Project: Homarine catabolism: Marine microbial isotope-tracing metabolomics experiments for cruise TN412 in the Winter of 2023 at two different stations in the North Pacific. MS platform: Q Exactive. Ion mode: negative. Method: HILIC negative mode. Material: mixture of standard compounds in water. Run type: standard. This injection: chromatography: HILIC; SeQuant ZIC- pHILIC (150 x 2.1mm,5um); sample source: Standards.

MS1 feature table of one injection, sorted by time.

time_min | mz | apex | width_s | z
11.90 | 61.004 | 6.1e4 | 21 | -
11.91 | 145.061 | 4.9e5 | 13 | -
11.91 | 127.050 | 7.4e4 | 11 | -
11.93 | 93.033 | 4.9e5 | 12 | 1
11.93 | 137.023 | 1.1e5 | 14 | -
11.93 | 148.051 | 5.0e4 | 7 | -
11.94 | 111.044 | 8.6e4 | 13 | -
11.94 | 185.041 | 5.5e4 | 9 | -
11.94 | 163.062 | 5.2e4 | 7 | -
11.94 | 131.035 | 4.9e4 | 7 | -
11.96 | 61.001 | 3.1e5 | 6 | -
11.96 | 165.019 | 7.5e4 | 56 | -
11.99 | 61.005 | 5.7e4 | 23 | -
11.99 | 155.034 | 4.9e4 | 13 | -
12.01 | 113.035 | 5.5e4 | 16 | -
12.02 | 92.024 | 1.1e5 | 9 | -
12.02 | 171.025 | 5.0e4 | 14 | -
12.04 | 131.045 | 2.4e5 | 14 | -
12.07 | 94.989 | 4.3e5 | 7 | -
12.07 | 61.017 | 2.1e5 | 13 | -
12.10 | 97.065 | 8.2e4 | 15 | -
12.12 | 185.045 | 6.5e4 | 14 | -
12.12 | 141.055 | 6.3e4 | 15 | -
12.15 | 94.989 | 4.8e5 | 4 | -
12.16 | 134.969 | 4.8e4 | 16 | -
12.18 | 245.087 | 1.5e5 | 12 | -
12.18 | 214.080 | 1.2e5 | 19 | -
12.18 | 143.107 | 1.1e5 | 53 | -
12.18 | 363.079 | 9.6e4 | 9 | -
12.20 | 96.969 | 3.0e5 | 18 | -
12.20 | 138.019 | 8.1e4 | 72 | -
12.20 | 221.999 | 6.3e4 | 15 | -
12.20 | 383.044 | 5.6e4 | 12 | -
12.21 | 343.064 | 6.5e4 | 13 | -
12.23 | 78.958 | 1.3e5 | 17 | -
12.32 | 132.056 | 4.8e5 | 7 | -
12.32 | 109.040 | 3.5e5 | 5 | -
12.32 | 145.051 | 2.3e5 | 8 | -
12.32 | 91.029 | 2.1e5 | 9 | -
12.32 | 148.051 | 1.6e5 | 9 | -
12.32 | 120.056 | 1.5e5 | 8 | -
12.32 | 100.985 | 1.4e5 | 4 | -
12.32 | 80.916 | 1.4e5 | 5 | -
12.32 | 105.045 | 1.3e5 | 6 | -
12.32 | 92.024 | 1.1e5 | 8 | -
12.32 | 134.035 | 1.0e5 | 8 | -
12.32 | 136.051 | 9.7e4 | 5 | -
12.32 | 118.040 | 9.6e4 | 7 | -
12.32 | 150.066 | 8.7e4 | 7 | -
12.32 | 156.942 | 8.0e4 | 6 | -
12.32 | 78.918 | 7.8e4 | 10 | -
12.32 | 81.045 | 7.7e4 | 7 | -
12.32 | 97.040 | 6.3e4 | 6 | -
12.34 | 124.006 | 2.2e5 | 11 | -
12.34 | 188.982 | 5.1e4 | 10 | -
12.37 | 206.009 | 5.4e4 | 10 | -
12.38 | 144.014 | 5.2e4 | 12 | -
12.40 | 61.001 | 3.0e5 | 22 | -
12.41 | 104.034 | 1.5e5 | 13 | -
12.41 | 173.045 | 7.5e4 | 11 | -
12.45 | 214.080 | 1.6e5 | 28 | -
12.45 | 74.024 | 1.5e5 | 18 | -
12.48 | 156.000 | 6.3e4 | 12 | -
12.49 | 306.077 | 3.2e5 | 13 | 1
12.49 | 61.027 | 7.5e4 | 18 | -
12.54 | 61.002 | 1.3e5 | 8 | -
12.55 | 80.916 | 5.2e4 | 45 | -
12.57 | 176.025 | 6.1e4 | 20 | -
12.58 | 353.060 | 3.9e5 | 20 | 1
12.60 | 102.055 | 1.4e5 | 12 | -
12.60 | 186.025 | 1.1e5 | 9 | -
12.60 | 128.034 | 9.6e4 | 13 | -
12.68 | 203.056 | 2.1e5 | 9 | -
12.71 | 76.990 | 4.8e5 | 132 | -
12.71 | 109.040 | 2.4e5 | 4 | -
12.71 | 107.035 | 1.5e5 | 5 | -
12.71 | 82.029 | 6.2e4 | 8 | -
12.72 | 131.082 | 5.1e5 | 11 | 1
12.74 | 174.088 | 3.8e5 | 11 | -
12.75 | 61.017 | 2.6e5 | 10 | -
12.75 | 156.000 | 7.2e4 | 38 | -
12.78 | 61.017 | 3.8e5 | 14 | -
12.78 | 91.021 | 2.3e5 | 375 | -
12.80 | 141.001 | 8.6e4 | 75 | -
12.80 | 61.006 | 6.6e4 | 22 | -
12.81 | 96.968 | 2.9e5 | 12 | -
12.81 | 78.958 | 1.8e5 | 13 | -
12.83 | 61.115 | 1.6e5 | 37 | -
12.83 | 244.059 | 1.4e5 | 12 | -
12.85 | 182.058 | 1.9e5 | 13 | -
12.85 | 214.080 | 1.4e5 | 50 | -
12.86 | 61.002 | 2.2e5 | 6 | -
12.89 | 88.039 | 8.2e4 | 12 | -
12.89 | 269.044 | 4.9e4 | 14 | -
12.91 | 172.010 | 7.2e4 | 8 | -
12.92 | 267.048 | 5.0e5 | 12 | -
12.94 | 307.028 | 5.2e4 | 12 | -
12.98 | 61.005 | 4.8e4 | 6 | -
13.02 | 61.002 | 1.8e5 | 4 | -
13.08 | 271.105 | 1.6e5 | 13 | -
13.08 | 214.081 | 1.2e5 | 7 | -
13.09 | 106.040 | 5.1e5 | 4 | -
13.09 | 107.035 | 1.4e5 | 7 | -
13.09 | 149.962 | 5.5e4 | 20 | -
13.09 | 92.024 | 5.3e4 | 9 | -
13.11 | 80.964 | 4.8e5 | 102 | -
13.11 | 94.963 | 5.5e4 | 67 | -
13.11 | 300.924 | 5.4e4 | 12 | -
13.14 | 61.003 | 9.1e4 | 9 | -
13.18 | 61.017 | 3.1e5 | 5 | -
13.20 | 115.075 | 2.1e5 | 382 | -
13.23 | 239.017 | 3.3e5 | 13 | -
13.23 | 278.997 | 7.3e4 | 9 | -
13.23 | 337.906 | 5.7e4 | 47 | -
13.23 | 212.132 | 5.4e4 | 22 | -
13.25 | 61.027 | 8.7e4 | 23 | -
13.26 | 214.081 | 1.4e5 | 14 | -
13.26 | 141.001 | 8.9e4 | 89 | -
13.28 | 61.017 | 2.6e5 | 9 | -
13.28 | 133.984 | 2.4e5 | 217 | -
13.28 | 135.944 | 1.9e5 | 54 | -
13.28 | 143.107 | 1.4e5 | 183 | -
13.28 | 107.035 | 9.0e4 | 5 | -
13.28 | 65.013 | 5.8e4 | 11 | -
13.28 | 184.007 | 5.5e4 | 26 | -
13.29 | 76.990 | 5.3e5 | 119 | -
13.29 | 75.993 | 4.4e5 | 171 | -
13.29 | 106.040 | 3.4e5 | 5 | -
13.29 | 61.036 | 7.5e4 | 47 | -
13.29 | 132.056 | 6.7e4 | 26 | -
13.29 | 222.930 | 5.6e4 | 18 | -
13.31 | 156.998 | 4.5e5 | 9 | -
13.31 | 172.976 | 2.3e5 | 10 | -
13.31 | 230.967 | 8.1e4 | 9 | -
13.31 | 158.996 | 7.8e4 | 10 | -
13.31 | 139.000 | 6.9e4 | 7 | -
13.32 | 117.042 | 1.0e5 | 9 | -
13.32 | 214.989 | 9.2e4 | 9 | -
13.32 | 788.933 | 6.0e4 | 7 | -
13.32 | 124.051 | 4.8e4 | 16 | -
13.34 | 61.001 | 4.9e5 | 41 | -
13.34 | 100.011 | 5.1e4 | 11 | -
13.37 | 71.013 | 5.0e4 | 34 | -
13.46 | 184.994 | 5.0e4 | 10 | -
13.48 | 116.928 | 1.3e5 | 78 | -
13.49 | 102.027 | 6.9e4 | 26 | -
13.53 | 61.004 | 5.4e4 | 6 | -
13.57 | 61.017 | 3.2e5 | 6 | -
13.64 | 61.027 | 5.5e4 | 7 | -
13.65 | 61.001 | 1.6e5 | 8 | -
13.67 | 337.906 | 5.2e4 | 22 | -
13.68 | 106.040 | 4.2e5 | 6 | -
13.70 | 291.109 | 2.6e5 | 10 | 1
13.70 | 61.036 | 6.2e4 | 28 | -
13.71 | 264.413 | 5.0e4 | 12 | -
13.76 | 61.017 | 2.9e5 | 17 | -
13.79 | 80.964 | 4.8e5 | 143 | -
13.81 | 75.993 | 4.7e5 | 20 | -
13.81 | 61.002 | 2.6e5 | 3 | -
13.81 | 211.912 | 5.9e4 | 12 | -
13.82 | 61.017 | 3.3e5 | 6 | -
13.82 | 214.080 | 1.5e5 | 42 | -
13.82 | 264.911 | 5.2e4 | 21 | -
13.82 | 135.982 | 4.9e4 | 24 | -
13.87 | 112.998 | 5.2e4 | 28 | -
13.87 | 148.112 | 5.1e4 | 23 | -
13.90 | 213.074 | 1.8e5 | 6 | -
13.90 | 111.055 | 6.4e4 | 18 | -
13.90 | 179.941 | 5.1e4 | 10 | -
13.91 | 71.013 | 1.5e5 | 12 | -
13.96 | 61.004 | 6.0e4 | 23 | -
13.97 | 92.049 | 1.1e5 | 312 | -
13.99 | 61.001 | 1.8e5 | 5 | -
14.01 | 259.023 | 3.0e5 | 12 | 1
14.01 | 107.035 | 1.3e5 | 6 | -
14.01 | 96.969 | 8.8e4 | 14 | -
14.01 | 132.056 | 5.7e4 | 6 | -
14.04 | 89.023 | 7.7e4 | 25 | -
14.07 | 319.886 | 4.9e4 | 46 | -
14.10 | 211.912 | 4.9e4 | 17 | -
14.11 | 129.091 | 8.9e4 | 103 | -
14.13 | 61.017 | 2.6e5 | 10 | -
14.13 | 61.998 | 1.1e5 | 400 | -
14.21 | 263.912 | 7.5e4 | 29 | -
14.24 | 289.116 | 3.4e5 | 11 | 1
14.25 | 61.001 | 2.7e5 | 8 | -
14.25 | 109.040 | 2.1e5 | 8 | -
14.25 | 91.029 | 1.5e5 | 11 | -
14.25 | 132.056 | 9.0e4 | 8 | -
14.25 | 61.027 | 7.0e4 | 53 | -
14.27 | 92.024 | 6.5e4 | 29 | -
14.27 | 145.051 | 5.9e4 | 6 | -
14.27 | 120.056 | 5.3e4 | 31 | -
14.31 | 68.013 | 9.4e4 | 13 | -
14.31 | 134.035 | 5.7e4 | 11 | -
14.31 | 82.029 | 5.3e4 | 24 | -
14.31 | 156.942 | 5.0e4 | 74 | -
14.33 | 214.080 | 1.3e5 | 36 | -
14.34 | 61.017 | 2.5e5 | 5 | -
14.39 | 130.040 | 6.0e4 | 10 | -
